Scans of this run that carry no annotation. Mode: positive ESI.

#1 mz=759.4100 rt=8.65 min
strong: 701.360, 401.210
weak: 759.399, 371.198, 284.267, 283.264, 245.094, 241.063, 184.074

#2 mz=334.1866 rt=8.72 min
strong: 317.174, 316.112, 299.185, 169.112, 115.102
weak: 289.346, 274.083, 215.112, 204.025, 202.849, 171.163, 167.186, 157.013, 153.114, 149.155, 139.136, 123.126, 113.104, 111.144, 109.053, 99.079, 97.123

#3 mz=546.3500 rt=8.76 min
strong: 487.281, 341.306, 146.982
weak: 546.355, 363.288

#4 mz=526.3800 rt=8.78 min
strong: 508.372, 507.404, 185.036, 184.043
weak: 509.368, 506.459, 186.052

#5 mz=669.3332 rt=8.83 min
strong: 669.334, 613.271, 557.209, 369.184, 313.121
weak: 501.145, 383.200, 339.173, 283.111, 245.095, 227.048, 189.032, 181.027

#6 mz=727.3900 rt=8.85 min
strong: 710.475, 709.576, 669.367, 668.686, 667.490, 653.283, 639.434, 597.364, 439.269, 409.211, 295.275
weak: 691.369, 683.461, 523.292, 453.297, 425.288, 367.161, 353.262, 281.156, 267.121, 237.097, 184.133

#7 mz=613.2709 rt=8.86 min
strong: 613.271, 557.208, 369.184, 313.121
weak: 501.145, 283.110, 245.095, 227.048, 189.032, 181.027

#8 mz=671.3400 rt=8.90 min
strong: 671.338, 615.278, 614.274, 559.214, 558.211, 371.190, 370.187, 369.184
weak: 613.270, 557.209, 502.146, 315.127, 314.125, 313.121, 284.115, 283.110, 246.098, 245.095, 227.048, 189.032, 182.030, 181.027

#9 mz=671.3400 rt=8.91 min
strong: 615.250, 614.362
weak: 653.393, 639.405, 613.437, 593.363, 575.375, 558.245, 370.197, 369.201

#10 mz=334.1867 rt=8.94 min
strong: 317.197, 316.266, 299.107, 171.153, 169.175, 113.100, 111.125, 101.060
weak: 274.259, 259.216, 257.237, 241.204, 215.266, 167.090, 157.137, 149.053, 141.127, 139.102, 127.141, 115.123, 109.064, 97.120

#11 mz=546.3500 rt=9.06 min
strong: 487.281, 104.107
weak: 546.356, 488.285, 146.983

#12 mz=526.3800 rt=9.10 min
strong: 508.432, 507.502, 184.116
weak: 185.086

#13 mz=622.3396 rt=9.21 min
strong: 562.373
weak: 613.173, 605.474, 604.427, 563.268, 506.398, 503.323, 481.405, 459.179

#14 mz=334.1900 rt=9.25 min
strong: 317.208, 316.202, 101.065, 97.131
weak: 299.269, 276.259, 274.343, 215.198, 211.137, 171.148, 169.065, 167.129, 157.116, 153.131, 149.065, 131.070, 125.119, 123.032, 115.158, 113.110, 109.126, 99.046

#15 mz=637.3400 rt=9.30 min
strong: 637.344, 581.284, 353.189
weak: 525.222, 297.126, 241.063, 165.032

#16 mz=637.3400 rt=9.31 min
strong: 581.271
weak: 525.227, 353.176

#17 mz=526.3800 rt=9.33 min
strong: 509.354, 508.378
weak: 507.395, 506.394, 465.238, 327.208, 283.233, 186.085, 185.061, 184.066

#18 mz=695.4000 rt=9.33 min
strong: 695.400, 637.343
weak: 581.280, 353.190, 293.136, 281.136, 251.127, 209.079, 184.074, 123.042, 97.065

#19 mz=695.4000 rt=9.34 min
strong: 637.365
weak: 678.467, 677.490, 676.857, 635.214, 565.339

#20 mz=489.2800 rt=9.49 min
strong: 480.870, 472.256, 471.342
weak: 470.484, 454.200, 453.311, 445.250, 443.357, 431.304, 429.280, 428.493, 427.386, 415.196, 412.382, 401.326, 389.286, 377.129, 359.189, 357.248, 329.180, 317.186, 283.200

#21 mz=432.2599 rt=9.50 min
strong: 416.282, 415.371
weak: 405.355, 401.284, 398.320, 397.405, 389.261, 387.406, 375.288, 373.112, 345.261, 333.298, 323.027, 321.116, 319.244, 313.227, 307.337, 305.192, 289.153, 283.296, 261.189, 123.140

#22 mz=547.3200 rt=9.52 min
strong: 530.423, 529.474, 528.636, 487.253
weak: 512.331, 511.467, 503.299, 501.562, 489.284, 488.357, 485.480, 473.348, 459.308, 447.379, 443.486, 417.331, 415.276, 389.337, 377.367, 309.273, 285.092, 262.252

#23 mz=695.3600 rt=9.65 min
strong: 686.805, 678.439, 677.467, 676.723, 649.374, 637.318, 635.273, 607.417, 579.456, 575.462, 565.217, 507.331, 453.220, 435.251, 393.281
weak: 665.364, 523.284, 519.315, 509.269, 463.369, 407.107, 379.192

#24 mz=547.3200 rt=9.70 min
strong: 530.369, 529.469, 528.670, 487.272
weak: 512.325, 511.387, 503.487, 489.393, 488.452, 485.510, 473.423, 459.431, 458.745, 447.381, 443.330, 433.414, 431.059, 417.275, 341.253, 335.358, 309.341, 303.172

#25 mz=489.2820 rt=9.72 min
strong: 480.795, 472.270, 471.337, 431.320, 429.315
weak: 470.491, 454.344, 453.337, 445.331, 444.456, 443.348, 415.293, 401.228, 389.203, 387.219, 377.248, 361.183, 359.237, 331.278, 327.284, 283.158, 269.268

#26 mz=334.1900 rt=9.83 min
strong: 317.216, 316.307, 299.250, 171.129, 169.076, 157.159, 115.081, 101.058, 99.138, 97.107
weak: 276.312, 274.251, 215.176, 204.189, 203.236, 167.122, 155.161, 149.124, 141.133, 139.113, 113.069, 111.148

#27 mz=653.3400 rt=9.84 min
strong: 447.171, 369.184
weak: 653.344, 621.312, 597.277, 597.220, 267.152, 181.027

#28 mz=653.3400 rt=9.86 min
strong: 597.206, 447.166, 369.145

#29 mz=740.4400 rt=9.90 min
strong: 653.376
weak: 723.517, 369.154

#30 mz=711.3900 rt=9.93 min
strong: 653.303
weak: 711.398, 693.375, 651.473, 369.145

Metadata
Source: Homo sapiens
Instrument: LTQ Velos ETD
Method: LC-MS/MS lipidomics positive mode
Material: blood plasma
Clinical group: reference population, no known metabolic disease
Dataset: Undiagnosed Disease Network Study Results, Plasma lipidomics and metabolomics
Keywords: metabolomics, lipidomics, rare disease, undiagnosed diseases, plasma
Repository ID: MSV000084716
